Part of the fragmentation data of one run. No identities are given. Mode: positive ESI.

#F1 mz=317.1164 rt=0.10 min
98.976 (7) 128.952 (6) 214.951 (8) 256.921 (6) 256.966 (62) 282.246 (6) 298.944 (9) 298.966 (10) 300.260 (5) 317.115 (100)

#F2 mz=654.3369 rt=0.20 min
525.175 (7) 581.236 (34) 637.298 (100)

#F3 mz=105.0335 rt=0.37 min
50.017 (10) 51.025 (28) 64.016 (99) 77.038 (100) 105.032 (44)

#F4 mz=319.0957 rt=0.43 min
112.895 (1) 136.940 (16) 138.938 (25) 218.943 (7) 220.941 (15) 236.881 (1) 236.916 (8) 258.980 (1) 274.915 (1) 319.098 (100)

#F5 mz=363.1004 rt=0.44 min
114.891 (2) 136.939 (11) 166.950 (3) 198.957 (6) 280.902 (2) 280.956 (3) 302.020 (2) 303.063 (7) 346.016 (10) 363.100 (100)

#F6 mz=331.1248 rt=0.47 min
104.992 (90) 166.951 (5) 269.044 (2) 271.103 (100) 287.056 (3) 331.126 (76)

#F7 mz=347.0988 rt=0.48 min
120.965 (100) 287.078 (84) 347.100 (62)

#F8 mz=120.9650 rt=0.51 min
61.067 (74) 61.085 (14) 65.042 (40) 77.039 (23) 79.991 (26) 91.058 (39) 93.034 (18) 93.069 (11) 103.053 (11) 120.963 (100)

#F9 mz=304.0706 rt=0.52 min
78.054 (4) 113.060 (6) 157.062 (11) 199.165 (4) 227.136 (4) 244.165 (52) 249.119 (7) 269.208 (5) 287.228 (4) 304.070 (100)

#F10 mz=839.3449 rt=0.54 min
425.137 (61) 453.169 (100) 839.345 (12)

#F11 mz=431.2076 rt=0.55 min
119.084 (6) 133.065 (100) 135.081 (6) 151.076 (7) 279.122 (20) 297.134 (100) 371.107 (3) 397.212 (3) 414.202 (8) 415.214 (20)

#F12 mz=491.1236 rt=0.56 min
107.028 (2) 149.039 (3) 162.955 (5) 267.018 (3) 357.052 (8) 409.163 (66) 416.226 (3) 425.134 (5) 474.210 (5) 491.126 (100)

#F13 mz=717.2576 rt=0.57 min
437.192 (13) 438.198 (6) 439.200 (6) 453.169 (100) 717.260 (16)

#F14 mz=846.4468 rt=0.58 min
119.085 (14) 135.080 (5) 281.140 (13) 295.119 (4) 397.203 (4) 413.896 (2) 415.213 (100) 432.240 (60) 846.448 (22)

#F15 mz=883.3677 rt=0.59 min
437.197 (5) 453.169 (100) 455.171 (3) 468.194 (2) 469.164 (23) 497.179 (3) 883.376 (25)

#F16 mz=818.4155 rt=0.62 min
119.085 (9) 135.080 (2) 281.138 (6) 387.181 (27) 404.208 (18) 415.213 (100) 432.240 (55) 818.417 (30)

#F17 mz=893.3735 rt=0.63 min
453.169 (100) 454.172 (7) 478.167 (6) 479.164 (96) 893.373 (49)

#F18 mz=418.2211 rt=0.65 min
119.085 (46) 120.088 (38) 121.093 (12) 122.094 (2) 135.079 (5) 136.082 (4) 137.085 (2) 283.141 (3) 401.197 (3) 418.221 (100)

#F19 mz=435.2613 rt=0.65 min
119.085 (25) 120.088 (22) 121.092 (6) 135.079 (9) 136.083 (8) 137.085 (4) 229.002 (5) 284.149 (4) 417.218 (5) 418.221 (100)

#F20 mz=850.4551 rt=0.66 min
415.211 (25) 416.217 (61) 417.219 (88) 418.220 (65) 419.223 (24) 433.243 (36) 434.243 (53) 435.250 (39) 437.195 (21) 850.456 (100)

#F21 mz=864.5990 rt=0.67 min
415.209 (54) 416.219 (100) 417.215 (41) 432.229 (50) 433.228 (25) 433.254 (34) 449.242 (41) 450.237 (20) 453.171 (22) 453.186 (20)

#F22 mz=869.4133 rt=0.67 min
453.168 (64) 454.172 (80) 455.169 (100)

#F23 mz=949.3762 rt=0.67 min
437.193 (3) 453.169 (100) 475.155 (5) 535.166 (47) 867.375 (4) 889.350 (19) 949.376 (41)

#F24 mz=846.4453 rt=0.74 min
119.085 (11) 135.080 (4) 281.140 (12) 295.120 (4) 397.204 (4) 415.214 (100) 432.240 (42) 846.449 (15)

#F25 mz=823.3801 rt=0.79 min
409.174 (19) 437.194 (100) 453.168 (2) 455.168 (3) 823.384 (51)

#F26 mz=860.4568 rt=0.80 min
119.085 (7) 133.099 (4) 281.141 (4) 295.157 (3) 415.213 (29) 429.228 (100) 432.239 (10) 446.252 (68)

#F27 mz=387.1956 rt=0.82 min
83.049 (4) 175.015 (27) 231.077 (5) 258.061 (3) 275.069 (8) 313.119 (10) 314.124 (42) 331.132 (73) 370.185 (64) 387.195 (100)

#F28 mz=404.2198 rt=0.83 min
175.015 (15) 231.077 (3) 275.069 (6) 331.131 (62) 387.194 (100) 404.220 (12)

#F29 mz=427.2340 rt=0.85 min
59.062 (21) 119.090 (1) 283.176 (2) 363.328 (1) 365.201 (1) 391.339 (1) 410.311 (2) 410.328 (2) 410.344 (1) 427.236 (100)

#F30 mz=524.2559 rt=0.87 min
331.132 (10) 377.094 (5) 387.194 (7) 395.104 (18) 433.155 (7) 451.167 (100) 507.229 (7) 524.259 (20)

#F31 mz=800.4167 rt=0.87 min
119.085 (8) 281.138 (5) 313.121 (8) 369.181 (56) 386.212 (28) 415.213 (100) 432.240 (32) 800.419 (38)

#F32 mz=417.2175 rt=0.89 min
119.085 (60) 120.089 (39) 121.092 (9) 135.080 (8) 136.083 (6) 282.143 (4) 283.148 (5) 344.135 (12) 400.201 (23) 417.220 (100)

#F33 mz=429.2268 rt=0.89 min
59.062 (5) 98.983 (5) 119.085 (34) 133.102 (28) 149.100 (6) 208.953 (7) 313.122 (18) 318.925 (8) 369.184 (25) 429.230 (100)

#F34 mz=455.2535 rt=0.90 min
59.062 (49) 453.723 (2) 455.253 (100)

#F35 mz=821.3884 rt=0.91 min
407.132 (3) 407.184 (71) 437.195 (100) 453.169 (31) 821.387 (56)

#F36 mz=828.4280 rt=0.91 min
119.085 (11) 247.132 (2) 263.128 (12) 397.202 (87) 414.229 (100) 415.213 (29) 432.238 (17) 437.194 (3) 438.201 (2)

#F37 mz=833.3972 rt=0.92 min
419.184 (100) 435.158 (7) 437.195 (29) 833.390 (44)

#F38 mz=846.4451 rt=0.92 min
119.085 (8) 281.138 (10) 415.214 (100) 432.240 (32) 846.444 (22)

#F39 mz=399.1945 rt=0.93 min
119.085 (21) 227.049 (7) 235.144 (5) 283.116 (4) 287.069 (15) 317.113 (20) 338.973 (4) 343.131 (97) 381.320 (5) 399.196 (100)

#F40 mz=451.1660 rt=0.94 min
119.086 (4) 165.031 (2) 175.015 (4) 331.132 (14) 377.093 (5) 387.193 (6) 395.106 (21) 433.156 (6) 434.185 (12) 451.164 (100)

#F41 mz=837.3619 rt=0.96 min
422.206 (3) 423.157 (69) 437.189 (2) 438.199 (3) 453.169 (100) 495.217 (6) 837.374 (33)

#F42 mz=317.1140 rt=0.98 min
236.244 (2) 246.229 (2) 256.965 (5) 264.235 (2) 264.249 (2) 281.248 (4) 282.253 (45) 299.267 (2) 300.262 (22) 317.117 (100)

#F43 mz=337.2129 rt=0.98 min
59.062 (64) 133.065 (11) 159.117 (4) 258.964 (2) 277.149 (7) 279.091 (6) 302.163 (2) 318.982 (2) 319.265 (3) 337.213 (100)

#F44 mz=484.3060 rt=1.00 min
88.076 (2) 88.112 (39) 100.111 (2) 133.085 (2) 327.206 (6) 431.357 (2) 449.363 (3) 467.259 (2) 467.370 (6) 484.309 (100)

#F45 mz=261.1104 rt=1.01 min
55.056 (3) 69.033 (5) 83.050 (7) 98.975 (15) 131.079 (3) 133.063 (20) 188.067 (4) 243.184 (10) 244.135 (7) 261.113 (100)

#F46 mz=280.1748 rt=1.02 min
121.027 (5) 122.032 (3) 149.022 (100) 150.026 (99) 205.085 (6) 206.089 (18)

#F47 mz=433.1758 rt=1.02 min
119.085 (33) 120.088 (17) 133.063 (3) 135.079 (14) 136.083 (7) 281.139 (6) 282.142 (10) 415.212 (3) 416.217 (100) 433.177 (5)

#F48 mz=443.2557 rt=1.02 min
59.063 (24) 119.085 (3) 135.080 (1) 147.117 (2) 240.154 (1) 263.128 (2) 323.252 (1) 398.211 (3) 426.232 (1) 443.254 (100)

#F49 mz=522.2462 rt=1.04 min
105.069 (15) 119.048 (5) 244.265 (5) 265.109 (10) 385.166 (13) 393.087 (17) 449.151 (49) 479.211 (3) 479.230 (4) 505.226 (100)

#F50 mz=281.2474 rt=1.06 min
121.028 (5) 133.063 (4) 149.023 (53) 150.027 (76) 151.029 (100) 205.085 (5) 206.089 (7) 207.093 (17) 253.261 (4) 281.249 (20)

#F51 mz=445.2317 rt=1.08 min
59.062 (16) 119.085 (7) 120.087 (4) 194.119 (4) 202.958 (2) 220.985 (2) 301.147 (4) 396.188 (3) 428.221 (18) 445.237 (100)

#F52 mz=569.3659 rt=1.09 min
125.000 (3) 184.073 (100) 185.076 (24) 551.337 (13)

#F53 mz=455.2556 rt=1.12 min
59.062 (40) 263.124 (1) 455.255 (100)

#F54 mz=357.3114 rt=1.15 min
59.062 (72) 227.041 (17) 227.053 (18) 256.961 (22) 283.107 (13) 284.113 (66) 340.177 (100) 340.309 (17) 341.085 (17) 357.310 (86)

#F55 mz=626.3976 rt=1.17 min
184.072 (14) 550.330 (7) 568.341 (100) 626.394 (14)

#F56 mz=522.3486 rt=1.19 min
86.098 (1) 104.108 (1) 124.999 (1) 184.074 (31) 185.076 (15) 186.078 (10) 504.339 (6) 522.349 (100)

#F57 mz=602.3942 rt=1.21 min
184.074 (17) 526.332 (7) 544.343 (100) 602.397 (15)

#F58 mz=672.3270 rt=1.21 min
407.262 (3) 509.211 (18) 531.254 (31) 543.189 (4) 544.348 (4) 590.318 (100) 599.249 (6) 612.307 (11) 655.322 (33) 672.333 (73)

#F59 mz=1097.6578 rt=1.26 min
520.345 (6) 542.323 (15) 544.341 (10) 566.321 (15) 568.349 (5) 590.325 (8) 1039.677 (52) 1061.655 (10) 1085.657 (36) 1097.644 (100)

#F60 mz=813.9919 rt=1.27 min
184.075 (11) 483.254 (25) 494.318 (9) 507.251 (16) 520.337 (26) 542.327 (100) 543.319 (6) 544.344 (21) 566.328 (45) 590.334 (7)

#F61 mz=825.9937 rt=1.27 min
483.248 (18) 507.248 (19) 542.325 (96) 544.347 (15) 566.321 (100) 567.334 (10) 568.354 (12) 590.324 (39) 808.827 (22) 825.988 (79)

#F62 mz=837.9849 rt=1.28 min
483.253 (9) 507.253 (27) 520.342 (6) 531.253 (18) 542.325 (52) 544.347 (12) 566.326 (100) 568.348 (15) 590.325 (73) 837.988 (81)

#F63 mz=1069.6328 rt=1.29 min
184.074 (3) 526.332 (2) 543.327 (2) 544.343 (100) 568.343 (33) 1069.641 (95)

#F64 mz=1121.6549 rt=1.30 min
520.343 (3) 544.338 (5) 566.324 (6) 568.340 (4) 590.324 (6) 1061.648 (3) 1063.677 (100) 1085.653 (4) 1109.663 (11) 1121.653 (40)

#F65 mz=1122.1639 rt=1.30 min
542.324 (10) 566.331 (24) 590.331 (29) 591.331 (11) 1063.666 (16) 1064.681 (36) 1085.658 (17) 1109.666 (31) 1110.677 (19) 1122.161 (100)

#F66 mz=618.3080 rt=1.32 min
104.108 (3) 319.197 (3) 439.192 (1) 443.187 (3) 455.188 (4) 499.216 (3) 502.264 (6) 558.287 (18) 559.169 (2) 618.311 (100)

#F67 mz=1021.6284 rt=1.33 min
502.333 (2) 520.342 (100) 544.342 (24) 1021.632 (67)

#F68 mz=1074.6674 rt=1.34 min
520.344 (7) 521.345 (2) 542.322 (6) 544.339 (6) 566.320 (3) 1039.683 (8) 1061.664 (10) 1062.673 (3) 1063.673 (18) 1074.661 (100)

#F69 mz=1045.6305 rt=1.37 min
502.332 (2) 520.342 (100) 544.343 (55) 568.343 (2) 1045.636 (87)

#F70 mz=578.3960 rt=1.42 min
104.107 (2) 184.073 (11) 502.331 (8) 520.342 (100) 578.396 (14)

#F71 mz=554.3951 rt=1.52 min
104.107 (2) 184.073 (19) 478.332 (9) 496.343 (100) 554.398 (14)

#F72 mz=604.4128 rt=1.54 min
184.073 (11) 528.346 (5) 546.358 (100) 604.409 (17)

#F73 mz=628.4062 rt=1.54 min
184.071 (11) 496.346 (3) 497.346 (3) 552.345 (4) 570.357 (100) 628.410 (17)

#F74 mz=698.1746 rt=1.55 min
518.330 (6) 521.135 (8) 521.156 (5) 534.277 (2) 534.298 (3) 594.162 (19) 638.161 (100) 656.177 (13)

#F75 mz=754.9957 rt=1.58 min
104.107 (3) 184.073 (6) 459.248 (18) 478.326 (4) 496.341 (75) 518.325 (100) 754.998 (20)

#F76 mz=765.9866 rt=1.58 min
104.107 (2) 459.251 (20) 518.324 (100) 519.329 (4) 765.992 (30)

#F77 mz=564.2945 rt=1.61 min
119.085 (28) 133.064 (7) 279.122 (13) 413.191 (16) 427.169 (4) 482.744 (13) 506.334 (5) 534.290 (36) 547.224 (6) 547.275 (100)

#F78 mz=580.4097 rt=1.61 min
184.072 (34) 504.349 (3) 522.358 (100)

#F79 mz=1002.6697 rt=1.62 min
496.339 (19) 497.348 (2) 518.324 (10) 991.681 (78) 992.682 (9) 1002.667 (100)

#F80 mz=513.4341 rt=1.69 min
89.060 (19) 133.085 (33) 134.089 (9) 177.110 (14) 178.114 (6) 221.138 (3) 222.142 (3) 327.203 (94) 328.206 (100) 496.394 (45)

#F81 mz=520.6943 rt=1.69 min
104.108 (24) 184.072 (84) 459.251 (17) 460.254 (23) 461.255 (100) 485.265 (11) 496.341 (36) 497.350 (10) 502.333 (27) 518.323 (44)

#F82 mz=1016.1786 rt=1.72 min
496.342 (9) 518.322 (6) 519.325 (3) 544.341 (3) 991.674 (12) 992.653 (3) 992.687 (9) 1013.658 (15) 1014.666 (13) 1016.171 (100)

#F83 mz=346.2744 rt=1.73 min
98.986 (7) 147.117 (2) 174.991 (5) 214.052 (4) 252.998 (5) 284.029 (3) 302.026 (7) 329.005 (20) 329.092 (2) 346.273 (100)

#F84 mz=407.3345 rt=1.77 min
89.062 (17) 129.099 (12) 133.082 (4) 155.009 (14) 177.108 (14) 184.073 (20) 224.065 (22) 239.148 (100) 239.169 (17)

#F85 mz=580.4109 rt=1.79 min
104.107 (3) 184.073 (11) 504.347 (9) 522.357 (100) 580.412 (14)

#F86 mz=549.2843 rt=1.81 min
59.062 (6) 104.108 (3) 184.073 (48) 185.076 (11) 504.343 (3) 505.354 (4) 519.256 (3) 523.350 (2) 531.372 (3) 549.292 (100)

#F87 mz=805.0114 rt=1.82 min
485.260 (21) 544.339 (100) 545.349 (4) 805.012 (37)

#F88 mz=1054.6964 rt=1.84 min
522.359 (8) 523.359 (1) 532.338 (2) 533.346 (2) 544.340 (4) 545.346 (2) 1043.714 (20) 1044.713 (1) 1051.321 (1) 1054.699 (100)

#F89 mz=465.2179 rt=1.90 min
119.085 (8) 197.070 (9) 220.125 (25) 225.070 (6) 235.148 (100) 237.164 (22) 281.112 (8) 313.134 (10) 331.146 (49) 465.223 (38)

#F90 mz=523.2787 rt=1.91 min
86.097 (4) 104.107 (23) 105.110 (7) 125.000 (5) 184.073 (100) 185.076 (30) 340.295 (6) 446.277 (3) 505.352 (63) 521.697 (5)

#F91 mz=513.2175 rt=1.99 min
184.073 (5) 185.076 (3) 186.077 (3) 457.154 (100) 495.358 (4) 513.217 (41)

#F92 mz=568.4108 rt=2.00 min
104.107 (3) 184.073 (11) 492.345 (7) 510.358 (100) 568.410 (15)

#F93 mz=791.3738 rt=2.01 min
301.140 (3) 457.153 (95) 513.213 (100) 532.331 (4) 628.156 (2) 773.402 (2) 791.366 (80)

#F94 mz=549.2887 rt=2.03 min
59.062 (7) 104.107 (7) 119.085 (19) 120.088 (8) 184.073 (24) 185.075 (7) 398.205 (6) 490.243 (8) 531.369 (15) 532.279 (100)

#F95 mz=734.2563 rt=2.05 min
616.179 (100) 674.231 (24) 734.255 (13)

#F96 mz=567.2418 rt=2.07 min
59.063 (8) 447.288 (4) 507.297 (3) 508.258 (3) 509.372 (3) 526.237 (4) 526.261 (3) 532.267 (2) 550.277 (3) 567.242 (100)

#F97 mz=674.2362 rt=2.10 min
143.116 (3) 144.114 (2) 184.073 (7) 614.182 (100) 614.326 (5) 616.179 (32) 638.164 (3) 674.232 (16)

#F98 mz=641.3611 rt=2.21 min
111.092 (46) 153.141 (1) 301.144 (1) 363.186 (4) 531.285 (7) 581.280 (1) 581.316 (2) 641.364 (100)

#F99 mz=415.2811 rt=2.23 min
119.085 (24) 135.081 (4) 295.195 (77) 296.196 (3) 313.208 (3) 355.216 (20) 415.282 (100)

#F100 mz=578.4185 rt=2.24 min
104.108 (5) 119.086 (3) 184.072 (25) 504.349 (6) 504.383 (4) 520.340 (7) 522.357 (93) 533.276 (7) 533.298 (7) 578.424 (100)

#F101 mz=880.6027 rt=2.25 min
119.086 (3) 151.096 (3) 333.298 (6) 350.327 (9) 397.201 (6) 531.272 (100) 546.356 (4) 548.303 (45) 820.571 (16) 880.597 (38)

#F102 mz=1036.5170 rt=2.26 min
119.085 (3) 263.128 (2) 397.205 (6) 506.367 (6) 531.275 (100) 546.345 (5) 547.366 (2) 548.303 (48) 976.555 (3) 1036.523 (69)

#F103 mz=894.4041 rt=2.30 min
521.140 (4) 594.173 (9) 616.180 (3) 638.162 (69) 656.172 (11) 894.406 (100)

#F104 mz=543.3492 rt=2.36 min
104.107 (7) 162.947 (1) 316.952 (1) 341.306 (3) 459.222 (3) 503.247 (1) 506.294 (2) 506.364 (11) 513.810 (5) 543.346 (100)

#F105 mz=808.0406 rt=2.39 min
487.282 (18) 546.356 (100) 547.361 (4) 808.036 (35)

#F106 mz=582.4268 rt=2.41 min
104.107 (3) 184.073 (11) 506.363 (9) 524.374 (100) 582.428 (13)

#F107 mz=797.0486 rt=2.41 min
184.072 (4) 487.285 (12) 506.366 (5) 524.373 (71) 546.356 (100) 547.347 (2) 797.044 (16)

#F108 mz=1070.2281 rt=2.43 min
487.284 (19) 488.285 (5) 546.357 (92) 547.360 (41) 1067.304 (3) 1070.229 (100)

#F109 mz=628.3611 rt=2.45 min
104.107 (4) 133.085 (5) 177.111 (3) 415.256 (21) 465.238 (25) 487.280 (37) 546.356 (100) 568.339 (13) 611.476 (7) 628.358 (78)

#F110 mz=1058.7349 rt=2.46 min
524.371 (20) 525.377 (2) 546.355 (13) 1047.743 (89) 1048.745 (7) 1058.728 (100)

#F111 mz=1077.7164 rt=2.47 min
487.281 (4) 488.286 (2) 546.354 (100) 547.359 (71) 562.330 (9) 1069.730 (5)

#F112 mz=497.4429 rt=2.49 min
89.060 (17) 133.085 (25) 134.089 (8) 177.111 (15) 178.115 (6) 184.073 (4) 239.149 (4) 283.176 (100) 284.179 (89) 480.398 (58)

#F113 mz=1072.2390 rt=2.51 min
524.390 (15) 546.357 (100) 547.361 (57) 548.370 (23) 1041.126 (22) 1047.768 (16) 1048.760 (14) 1069.707 (14) 1070.733 (25) 1072.227 (70)

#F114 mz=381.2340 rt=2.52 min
102.126 (4) 103.130 (2) 321.211 (100) 322.209 (3) 381.230 (15)

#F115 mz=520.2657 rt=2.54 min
147.020 (5) 184.071 (14) 321.029 (24) 377.092 (89) 433.154 (42) 459.217 (4) 479.204 (5) 502.330 (5) 503.232 (100) 520.266 (37)

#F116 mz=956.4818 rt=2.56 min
616.180 (100) 659.292 (3) 674.234 (43) 677.255 (3) 678.268 (4) 896.573 (2) 956.494 (33)

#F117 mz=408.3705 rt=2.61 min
89.060 (15) 133.085 (20) 149.023 (2) 151.096 (4) 177.112 (6) 195.123 (100) 391.344 (69) 408.372 (52)

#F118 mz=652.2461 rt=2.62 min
184.072 (100) 185.076 (18) 186.078 (24) 551.390 (9) 581.252 (7) 600.336 (7) 616.207 (10) 635.285 (82) 635.310 (40) 635.356 (10)

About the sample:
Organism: Mus musculus
Study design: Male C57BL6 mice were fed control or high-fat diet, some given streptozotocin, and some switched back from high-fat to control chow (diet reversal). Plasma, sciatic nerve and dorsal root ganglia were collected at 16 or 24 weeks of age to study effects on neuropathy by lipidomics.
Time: 24 weeks of age
Strain: C57BL/6
Material: plasma
Treatment: high-fat diet, diet reversed to control
Data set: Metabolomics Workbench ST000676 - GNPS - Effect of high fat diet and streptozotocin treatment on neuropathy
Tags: Metabolomics Workbench, ST000676, MS analysis
